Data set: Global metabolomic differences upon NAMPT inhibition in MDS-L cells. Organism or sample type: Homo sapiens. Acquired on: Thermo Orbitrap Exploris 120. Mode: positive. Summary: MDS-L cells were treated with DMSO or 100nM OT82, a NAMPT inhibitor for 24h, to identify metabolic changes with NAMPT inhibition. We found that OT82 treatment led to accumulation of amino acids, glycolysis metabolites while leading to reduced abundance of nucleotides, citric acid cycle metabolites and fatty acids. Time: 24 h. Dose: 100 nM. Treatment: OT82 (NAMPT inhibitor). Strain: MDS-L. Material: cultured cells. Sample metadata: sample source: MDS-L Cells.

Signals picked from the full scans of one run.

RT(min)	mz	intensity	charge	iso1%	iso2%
2.11	760.586	4.1e5	-	-	-
2.11	177.164	2.5e5	-	-	-
2.11	416.352	2.5e5	-	-	-
2.11	810.602	2.1e5	-	-	-
2.11	242.284	1.6e5	-	-	-
2.11	806.570	1.6e5	-	-	-
2.11	769.558	1.6e5	-	-	-
2.11	344.289	1.5e5	-	-	-
2.11	397.325	1.2e5	-	-	-
2.11	804.552	1.1e5	-	-	-
2.11	786.601	1.1e5	1	50	-
2.11	498.364	1.1e5	-	-	-
2.11	832.585	9.6e4	1	40	-
2.11	67.042	7.9e4	-	-	-
2.11	338.306	6.9e4	-	-	-
2.11	764.559	6.5e4	-	-	-
2.11	131.035	6.3e4	-	-	-
2.11	305.172	5.8e4	-	-	-
2.11	431.262	5.1e4	-	-	-
2.11	98.984	5.1e4	-	-	-
2.11	726.505	4.2e4	-	-	-
2.11	157.122	3.9e4	-	-	-
2.11	295.227	3.4e5	-	-	-
2.11	279.093	3.3e5	1	23	-
2.11	808.586	2.9e5	1	67	-
2.11	398.327	2.8e5	-	-	-
2.11	158.964	2.8e5	-	-	-
2.11	313.238	2.4e5	-	-	-
2.11	752.560	1.5e5	-	-	-
2.11	744.555	1.4e5	-	-	-
2.11	794.569	8.0e4	-	-	-
2.11	794.606	7.5e4	-	-	-
2.11	153.127	7.0e4	-	-	-
2.11	281.248	6.6e4	-	-	-
2.11	498.828	3.9e4	-	-	-
2.12	216.923	3.1e5	-	-	-
2.12	301.076	1.8e5	-	-	-
2.12	372.882	1.6e5	-	-	-
2.12	416.215	1.4e5	-	-	-
2.12	151.075	1.1e5	-	-	-
2.12	307.188	1.0e5	-	-	-
2.12	751.546	9.3e4	-	-	-
2.12	80.948	8.0e4	-	-	-
2.12	727.566	7.3e4	-	-	-
2.12	740.046	7.0e4	-	-	-
2.12	724.528	6.4e4	-	-	-
2.12	351.178	6.0e4	-	-	-
2.12	185.154	5.6e4	-	-	-
2.12	74.060	5.3e4	-	-	-
2.12	153.993	4.4e4	-	-	-
2.12	173.078	4.2e4	-	-	-
2.12	131.162	3.6e4	-	-	-
2.12	755.540	2.3e5	-	-	-
2.12	362.926	2.2e5	-	-	-
2.12	348.326	1.5e5	1	26	-
2.12	367.209	1.4e5	-	-	-
2.12	192.138	1.2e5	-	-	-
2.12	432.238	1.0e5	-	-	-
2.12	728.521	9.4e4	-	-	-
2.12	834.602	8.9e4	-	-	-
2.12	363.215	4.4e4	-	-	-
2.12	329.270	4.4e4	-	-	-
2.12	403.743	3.1e4	-	-	-
2.13	218.920	1.0e5	-	-	-
2.13	595.014	7.4e4	-	-	-
2.13	353.801	7.3e4	-	-	-
2.13	349.199	5.2e4	-	-	-
2.13	294.240	4.8e4	-	-	-
2.13	381.243	4.5e4	-	-	-
2.13	197.154	3.8e4	-	-	-
2.13	224.012	3.3e4	-	-	-
2.13	296.863	3.0e4	-	-	-
2.13	293.232	1.7e5	-	-	-
2.13	88.509	1.5e5	-	-	-
2.13	272.258	1.2e5	-	-	-
2.13	563.377	1.1e5	-	-	-
2.13	291.157	8.9e4	-	-	-
2.13	359.240	8.6e4	-	-	-
2.13	310.259	7.7e4	-	-	-
2.13	263.162	7.2e4	-	-	-
2.13	805.556	7.0e4	-	-	-
2.13	441.210	4.1e4	-	-	-
2.13	196.017	3.8e4	-	-	-
2.13	593.017	3.5e4	-	-	-
2.13	814.573	3.1e4	-	-	-
2.14	315.214	2.7e5	1	17	-
2.14	418.280	1.2e5	-	-	-
2.14	558.421	1.2e5	1	33	-
2.14	493.241	1.1e5	-	-	-
2.14	536.166	1.1e5	-	-	-
2.14	446.311	9.9e4	-	-	-
2.14	274.201	9.6e4	-	-	-
2.14	822.524	8.6e4	1	48	-
2.14	383.243	7.1e4	-	-	-
2.14	431.206	6.0e4	-	-	-
2.14	255.232	5.1e4	-	-	-
2.14	795.573	4.6e4	-	-	-
2.14	302.233	4.4e4	-	-	-
2.14	187.126	4.1e4	-	-	-
2.14	788.617	4.1e4	-	-	-
2.14	381.225	3.9e4	-	-	-
2.14	304.894	3.3e5	-	-	-
2.14	256.300	1.9e5	1	23	-
2.14	311.185	1.1e5	-	-	-
2.14	171.138	9.0e4	-	-	-
2.14	439.209	8.5e4	-	-	-
2.14	225.149	6.4e4	-	-	-
2.14	283.191	4.5e4	-	-	-
2.14	802.536	3.2e4	-	-	-
2.14	172.006	3.2e4	-	-	-
2.15	299.183	3.3e5	-	-	-
2.15	453.189	2.0e5	1	28	-
2.15	329.005	1.9e5	-	-	-
2.15	327.008	1.7e5	-	-	-
2.15	467.194	1.1e5	-	-	-
2.15	297.133	1.0e5	-	-	-
2.15	325.321	8.4e4	-	-	-
2.15	322.259	6.6e4	-	-	-
2.15	331.002	6.1e4	-	-	-
2.15	275.162	4.4e4	-	-	-
2.15	225.196	3.7e4	-	-	-
2.15	305.209	3.5e4	-	-	-
2.15	566.889	3.4e4	-	-	-
2.15	108.023	3.4e4	-	-	-
2.15	182.962	3.0e4	-	-	-
2.15	198.185	3.3e5	-	-	-
2.15	314.305	1.7e5	-	-	-
2.15	294.939	1.4e5	-	-	-
2.15	248.170	7.2e4	-	-	-
2.15	486.363	7.0e4	-	-	-
2.15	346.331	5.8e4	-	-	-
2.15	572.437	4.3e4	-	-	-
2.15	508.857	4.1e4	-	-	-
2.15	424.343	3.7e4	-	-	-
2.16	823.380	2.2e5	1	55	-
2.16	507.257	1.5e5	-	-	-
2.16	404.220	1.4e5	-	-	-
2.16	396.332	3.6e4	-	-	-
2.16	124.087	4.6e5	-	-	-
2.16	99.056	2.3e5	-	-	-
2.16	101.071	1.7e5	-	-	-
2.16	456.353	1.0e5	-	-	-
2.16	119.086	4.9e5	-	-	-
2.16	515.136	4.1e5	1	38	14
2.16	506.185	2.5e5	-	-	-
2.16	455.166	1.9e5	-	-	-
2.16	537.119	1.6e5	1	30	-
2.16	375.135	1.2e5	-	-	-
2.16	441.173	1.2e5	2	78	-
2.16	502.280	1.1e5	-	-	-
2.16	135.079	9.0e4	-	-	-
2.16	277.107	8.6e4	-	-	-
2.16	586.353	8.4e4	-	-	-
2.16	102.092	7.1e4	-	-	-
2.16	572.358	6.7e4	-	-	-
2.16	405.239	6.0e4	-	-	-
2.16	528.411	5.4e4	-	-	-
2.16	484.385	4.8e4	-	-	-
2.16	129.055	4.7e4	-	-	-
2.16	179.064	3.8e4	-	-	-
2.17	135.080	4.7e5	-	-	-
2.17	649.274	4.5e5	2	94	-
2.17	256.582	3.7e5	2	28	-
2.17	165.076	3.2e5	-	-	-
2.17	271.188	2.4e5	-	-	-
2.17	277.096	2.2e5	2	36	-
2.17	254.585	1.9e5	2	46	-
2.17	119.087	1.7e5	-	-	-
2.17	236.069	1.6e5	-	-	-
2.17	257.580	1.4e5	-	-	-
2.17	264.588	1.4e5	2	42	-
2.17	919.386	1.3e5	-	-	-
2.17	718.505	1.2e5	-	-	-
2.17	265.588	1.1e5	-	-	-
2.17	194.154	9.8e4	-	-	-
2.17	177.055	9.6e4	-	-	-
2.17	237.067	9.4e4	-	-	-
2.17	335.058	9.1e4	-	-	-
2.17	510.134	8.0e4	-	-	-
2.17	149.023	7.0e4	-	-	-
2.17	527.275	6.6e4	-	-	-
2.17	223.096	6.5e4	-	-	-
2.17	279.123	5.8e4	-	-	-
2.17	413.197	5.7e4	-	-	-
2.17	81.053	5.7e4	-	-	-
2.17	544.364	5.6e4	-	-	-
2.17	524.372	5.4e4	-	-	-
2.17	133.064	5.4e4	-	-	-
2.17	84.045	4.3e4	-	-	-
2.17	398.312	4.1e4	-	-	-
2.17	445.314	3.5e4	-	-	-
2.17	102.128	2.7e5	-	-	-
2.17	483.249	1.5e5	-	-	-
2.17	462.249	1.4e5	-	-	-
2.17	473.264	1.2e5	-	-	-
2.17	234.071	1.2e5	-	-	-
2.17	249.206	9.9e4	-	-	-
2.17	242.011	8.2e4	-	-	-
2.17	574.172	7.9e4	-	-	-
2.17	709.143	6.7e4	-	-	-
2.17	444.239	4.6e4	-	-	-
2.17	133.905	4.3e4	-	-	-
2.18	446.254	3.3e5	1	21	-
2.18	281.295	2.5e5	1	15	-
2.18	495.152	1.4e5	-	-	-
2.18	297.242	9.2e4	-	-	-
2.18	255.196	8.0e4	-	-	-
2.18	69.045	7.3e4	-	-	-
2.18	277.177	6.6e4	-	-	-
2.18	507.187	5.9e4	-	-	-
2.18	456.169	5.6e4	-	-	-
2.18	673.093	5.3e4	-	-	-
2.18	172.170	1.1e5	-	-	-
2.19	90.008	1.8e5	-	-	-
2.19	573.169	1.7e5	-	-	-
2.19	209.946	1.5e5	-	-	-
2.19	83.208	2.6e5	-	-	-
2.19	402.358	2.2e5	-	-	-
2.19	134.095	2.0e5	-	-	-
2.19	372.882	1.8e5	-	-	-
2.19	440.869	1.4e5	-	-	-
2.19	616.463	1.2e5	-	-	-
2.19	183.988	1.0e5	-	-	-
2.19	621.419	9.7e4	-	-	-
2.20	172.956	1.6e5	-	-	-
2.20	294.866	7.0e4	-	-	-
2.20	240.269	4.6e5	-	-	-
2.20	368.301	1.6e5	-	-	-
2.20	98.014	1.3e5	-	-	-
2.20	352.290	1.1e5	-	-	-
2.21	709.661	4.2e5	1	60	-
2.21	699.632	3.2e5	1	72	-
2.21	408.293	2.0e5	-	-	-
2.21	329.160	1.7e5	-	-	-
2.21	702.632	1.2e5	-	-	-
2.21	373.255	2.1e5	-	-	-
2.21	128.904	8.8e4	-	-	-
2.21	168.919	6.7e4	-	-	-
2.22	90.008	1.6e5	-	-	-
2.22	134.097	1.4e5	-	-	-
2.22	80.948	8.5e4	-	-	-
2.22	806.569	7.3e4	-	-	-
2.22	99.014	2.3e5	-	-	-
2.22	769.556	1.5e5	-	-	-
2.22	112.520	8.6e4	-	-	-
2.22	811.603	5.7e4	-	-	-
2.23	205.017	2.1e5	-	-	-
2.23	131.974	1.4e5	-	-	-
2.23	352.292	7.9e4	-	-	-
2.23	610.184	6.3e4	-	-	-
2.23	91.055	3.1e5	-	-	-
2.23	426.358	2.4e5	-	-	-
2.23	163.991	1.2e5	-	-	-
2.23	77.999	1.1e5	-	-	-
2.23	207.017	1.1e5	-	-	-
2.23	141.983	7.3e4	-	-	-
2.23	91.505	7.0e4	-	-	-
2.23	86.097	6.9e4	-	-	-
2.23	82.048	6.3e4	-	-	-
2.24	456.354	8.5e4	-	-	-
2.24	500.380	7.7e4	-	-	-
2.24	730.538	6.8e4	-	-	-
2.24	744.554	5.8e4	-	-	-
2.24	724.527	5.2e4	-	-	-
2.24	131.035	4.8e4	-	-	-
2.24	159.969	2.2e5	-	-	-
2.24	288.254	1.6e5	-	-	-
2.24	704.523	6.6e4	-	-	-
2.24	726.561	6.6e4	-	-	-
2.24	417.283	6.2e4	-	-	-
2.25	337.105	3.3e5	-	-	-
2.25	99.014	1.8e5	-	-	-
2.25	180.990	1.4e5	-	-	-
2.25	67.042	8.6e4	-	-	-
2.25	412.327	5.6e4	-	-	-
2.25	761.589	5.3e4	-	-	-
2.25	285.206	1.5e5	-	-	-
2.25	88.509	1.4e5	-	-	-
2.25	323.162	8.6e4	-	-	-
2.25	361.222	5.2e4	-	-	-
2.25	305.208	3.9e4	-	-	-
2.25	702.544	3.4e4	-	-	-
2.25	302.233	4.2e5	1	22	-
2.25	372.347	1.9e5	1	38	-
2.25	330.264	1.9e5	-	-	-
2.25	329.230	1.1e5	-	-	-
2.25	90.008	8.7e4	-	-	-
2.25	112.520	8.6e4	-	-	-
2.25	508.857	8.6e4	-	-	-
2.25	536.166	7.9e4	-	-	-
2.25	679.461	7.1e4	-	-	-
2.25	229.141	5.5e4	-	-	-
2.25	406.748	5.2e4	-	-	-
2.25	503.356	3.4e4	-	-	-
2.25	227.200	3.2e4	-	-	-
2.26	358.347	1.8e5	1	30	-
2.26	346.347	1.6e5	1	32	-
2.26	139.988	1.4e5	-	-	-
2.26	328.357	1.2e5	-	-	-
2.26	474.285	1.1e5	-	-	-
2.26	446.254	1.1e5	-	-	-
2.26	183.988	1.1e5	-	-	-
2.26	155.994	7.3e4	-	-	-
2.26	781.556	6.8e4	-	-	-
2.26	488.301	5.6e4	-	-	-
2.26	209.013	5.5e4	-	-	-
2.26	250.178	5.1e4	-	-	-
2.26	430.841	5.0e4	-	-	-
2.26	465.225	4.8e4	-	-	-
2.26	213.142	4.0e4	-	-	-
2.26	470.369	3.8e4	-	-	-
2.26	414.241	2.7e5	-	-	-
2.26	391.165	2.2e5	-	-	-
2.26	386.209	1.6e5	-	-	-
2.26	111.522	1.5e5	-	-	-
2.26	193.122	9.5e4	-	-	-
2.26	755.540	8.6e4	-	-	-
2.26	287.889	4.3e4	-	-	-
2.26	277.178	4.0e4	-	-	-
2.26	720.591	3.2e4	-	-	-
2.27	304.894	3.4e5	-	-	-
2.27	99.055	2.6e5	-	-	-
2.27	427.141	1.7e5	-	-	-
2.27	450.217	1.3e5	-	-	-
2.27	426.343	1.1e5	1	20	-
2.27	431.298	9.8e4	-	-	-
2.27	429.138	6.2e4	-	-	-
2.27	299.258	5.4e4	-	-	-
2.27	405.159	4.8e4	-	-	-
2.27	87.004	4.4e4	-	-	-
2.27	108.068	4.3e4	-	-	-
2.27	452.214	4.2e4	-	-	-
2.27	299.110	3.3e4	-	-	-
2.27	209.154	1.7e5	-	-	-
2.27	101.071	1.5e5	-	-	-
2.27	110.071	1.3e5	-	-	-
2.27	182.009	1.3e5	-	-	-
2.27	199.169	5.9e4	-	-	-
2.27	149.060	5.9e4	-	-	-
2.27	323.123	5.8e4	-	-	-
2.27	291.193	4.4e4	-	-	-
2.27	371.277	4.4e4	-	-	-
2.27	139.963	4.3e4	-	-	-
2.27	230.212	4.0e4	-	-	-
2.27	281.248	3.8e4	-	-	-
2.27	362.853	3.6e4	-	-	-
2.27	418.748	3.5e4	-	-	-
2.27	376.357	3.2e4	-	-	-
2.27	151.098	3.2e4	-	-	-
2.27	269.211	3.1e4	-	-	-
2.27	328.915	3.0e4	-	-	-
2.27	296.863	2.9e4	-	-	-
2.28	136.062	4.9e4	-	-	-
2.28	424.363	3.2e4	-	-	-
2.28	473.345	3.2e4	-	-	-
2.28	738.542	3.0e4	-	-	-
2.28	479.241	1.8e5	1	27	-
2.28	502.317	1.4e5	1	26	-
2.28	90.008	1.1e5	-	-	-
2.28	830.568	6.0e4	-	-	-
2.28	457.259	4.2e4	-	-	-
2.28	244.227	3.6e4	-	-	-
2.28	169.170	3.4e4	-	-	-
2.28	728.521	3.2e4	-	-	-
2.28	196.017	3.0e4	-	-	-
2.28	96.068	3.0e4	-	-	-
2.28	125.090	3.0e4	-	-	-
2.28	577.393	3.0e4	-	-	-
2.29	327.214	1.3e5	-	-	-
2.29	550.629	7.0e4	-	-	-
2.29	570.238	6.5e4	-	-	-
2.29	804.552	5.2e4	-	-	-
2.29	542.442	5.1e4	-	-	-
2.29	547.163	3.7e4	-	-	-
2.29	572.437	3.4e4	-	-	-
2.29	326.378	3.9e5	1	25	-
2.29	140.068	5.5e4	-	-	-
2.29	435.177	5.3e4	-	-	-
2.29	444.274	5.0e4	1	41	-
2.29	321.240	3.1e4	-	-	-
2.30	344.280	3.7e4	-	-	-
2.30	444.251	1.3e5	1	23	-
2.30	421.175	7.9e4	-	-	-
2.30	333.204	4.4e4	-	-	-
2.30	399.193	3.7e4	-	-	-
2.30	602.448	3.4e4	-	-	-
2.31	321.204	1.9e5	1	19	-
2.31	179.093	7.8e4	-	-	-
2.31	263.128	7.4e4	-	-	-
2.31	558.421	5.1e4	-	-	-
2.31	316.248	5.0e4	-	-	-
2.31	255.232	4.9e4	-	-	-
2.31	421.199	4.4e4	-	-	-
2.31	105.520	3.1e4	-	-	-
2.31	350.290	3.0e4	-	-	-
2.31	478.236	3.3e5	-	-	-
2.31	251.128	2.1e5	1	13	-
2.31	455.160	1.4e5	1	23	-
2.31	433.178	1.4e5	1	29	-
2.31	450.204	1.3e5	-	-	-
